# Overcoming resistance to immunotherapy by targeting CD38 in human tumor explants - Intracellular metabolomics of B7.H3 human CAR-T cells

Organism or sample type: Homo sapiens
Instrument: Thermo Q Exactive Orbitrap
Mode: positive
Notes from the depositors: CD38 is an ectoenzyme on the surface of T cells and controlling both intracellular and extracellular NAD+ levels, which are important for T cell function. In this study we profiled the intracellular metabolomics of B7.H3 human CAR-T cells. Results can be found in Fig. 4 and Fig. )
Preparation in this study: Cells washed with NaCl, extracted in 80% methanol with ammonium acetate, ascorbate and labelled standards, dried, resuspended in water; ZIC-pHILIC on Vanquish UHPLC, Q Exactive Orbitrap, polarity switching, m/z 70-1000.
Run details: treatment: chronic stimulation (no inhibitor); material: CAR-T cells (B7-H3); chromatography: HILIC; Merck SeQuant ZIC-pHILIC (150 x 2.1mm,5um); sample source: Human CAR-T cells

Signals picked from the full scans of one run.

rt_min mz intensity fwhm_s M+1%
9.10 297.057 6.0e5 9 -
9.10 141.066 5.6e5 23 -
9.10 367.039 4.3e5 10 -
9.10 280.102 3.9e5 16 -
9.10 201.087 3.6e5 25 -
9.10 346.125 3.4e5 9 -
9.10 262.092 2.4e5 16 -
9.12 277.103 2.0e6 10 -
9.12 176.092 1.5e6 12 -
9.12 155.045 1.5e6 9 -
9.12 194.103 1.1e6 13 -
9.12 173.056 9.9e5 16 -
9.12 119.045 9.7e5 12 -
9.12 188.103 8.6e5 12 -
9.12 358.125 6.6e5 44 -
9.12 232.101 4.6e5 44 -
9.12 162.076 3.9e5 9 -
9.12 218.114 2.7e5 14 -
9.12 248.077 2.7e5 8 -
9.14 201.135 2.4e6 9 -
9.14 146.166 1.4e6 78 -
9.14 137.071 1.1e6 14 -
9.14 185.092 9.4e5 46 -
9.14 203.053 6.7e5 6 -
9.14 128.954 6.0e5 21 -
9.14 261.121 3.6e5 6 -
9.14 214.032 3.4e5 8 -
9.14 232.043 3.1e5 6 -
9.14 73.076 2.6e5 8 -
9.14 235.081 2.5e5 28 -
9.16 345.077 6.5e5 13 -
9.16 435.159 5.8e5 10 -
9.16 307.027 5.3e5 12 -
9.16 165.095 3.9e5 8 -
9.16 302.071 2.9e5 12 -
9.17 191.067 2.2e6 39 10
9.17 214.119 2.2e6 17 12
9.17 323.095 2.0e6 14 11
9.17 140.082 9.8e5 24 -
9.17 211.119 7.3e5 33 -
9.17 248.035 4.5e5 12 -
9.17 385.136 4.4e5 17 -
9.17 223.072 2.4e5 10 -
9.19 229.119 1.3e6 12 -
9.19 426.048 5.2e5 10 -
9.19 370.053 4.3e5 8 -
9.19 233.113 3.7e5 12 -
9.21 101.071 2.1e6 5 -
9.21 126.103 3.5e5 30 -
9.21 130.010 2.7e5 5 -
9.23 147.096 1.1e6 7 18
9.23 147.123 4.0e5 9 -
9.23 559.159 3.0e5 9 -
9.25 191.041 6.7e5 9 -
9.25 686.098 4.3e5 12 29
9.25 147.088 3.5e5 14 -
9.25 128.082 2.6e5 13 -
9.27 152.032 4.1e5 8 -
9.27 90.092 3.3e5 29 -
9.29 332.562 2.4e6 13 29
9.29 153.066 7.4e5 20 -
9.29 151.048 6.6e5 9 -
9.29 207.124 3.0e5 78 -
9.29 768.090 2.5e5 12 -
9.29 174.149 2.5e5 47 -
9.31 148.074 2.0e6 12 -
9.31 136.062 9.6e5 17 -
9.31 542.070 6.2e5 12 -
9.31 198.088 5.8e5 18 -
9.31 254.114 5.3e5 37 -
9.31 168.113 4.8e5 20 -
9.31 250.105 3.4e5 14 -
9.31 314.135 3.0e5 25 -
9.31 73.790 3.0e5 13 -
9.31 358.164 2.7e5 12 -
9.33 209.077 1.3e6 12 -
9.33 232.082 1.0e6 12 -
9.33 216.098 7.9e5 23 -
9.33 185.033 4.4e5 10 -
9.33 183.077 3.1e5 17 -
9.35 169.986 1.8e6 18 -
9.35 139.087 1.6e6 25 -
9.35 147.069 9.3e5 10 -
9.35 130.044 8.0e5 14 -
9.35 353.082 7.6e5 15 -
9.35 130.089 4.7e5 17 -
9.35 315.154 4.7e5 15 -
9.35 428.037 3.6e5 8 -
9.35 147.028 3.2e5 16 -
9.35 225.054 3.0e5 12 -
9.35 112.040 2.9e5 19 -
9.35 130.043 2.8e5 15 -
9.35 215.103 2.5e5 24 -
9.35 130.061 2.4e5 6 -
9.37 112.087 2.1e6 28 -
9.37 136.087 5.6e5 31 -
9.37 420.016 4.7e5 12 -
9.37 156.114 4.0e5 24 -
9.37 202.119 4.0e5 22 -
9.37 316.983 3.3e5 15 -
